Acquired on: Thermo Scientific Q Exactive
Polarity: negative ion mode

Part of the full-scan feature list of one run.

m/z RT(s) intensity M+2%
105.961 124 3.5e4 -
140.964 124 1.5e5 -
119.947 124 1.0e5 -
209.949 124 9.7e4 -
218.006 124 4.4e4 -
200.951 124 4.3e4 -
234.931 124 3.9e4 -
138.860 124 3.4e4 -
125.900 125 2.1e5 -
150.887 125 5.9e4 -
146.966 125 3.8e4 -
125.899 126 1.3e5 -
78.959 126 3.1e4 -
173.968 127 1.2e5 -
127.897 127 6.3e4 -
141.070 127 1.2e5 -
140.963 127 1.1e5 -
200.961 127 7.1e4 -
90.019 128 6.7e4 -
131.890 128 3.3e4 -
165.078 128 3.1e4 -
178.051 129 1.9e5 -
71.013 129 1.2e5 -
156.866 129 4.0e4 -
199.964 130 3.4e4 -
194.956 131 4.5e4 -
210.931 132 2.9e4 -
168.914 133 5.5e4 -
141.071 134 7.7e4 -
163.988 134 5.0e4 -
170.997 134 4.0e4 -
146.028 134 5.5e4 -
166.018 136 1.0e5 -
152.937 138 3.2e4 -
208.934 139 4.0e4 -
108.902 140 7.8e4 -
393.278 143 6.1e4 34
285.972 143 3.7e4 -
286.968 144 4.8e4 -
222.010 144 4.8e4 -
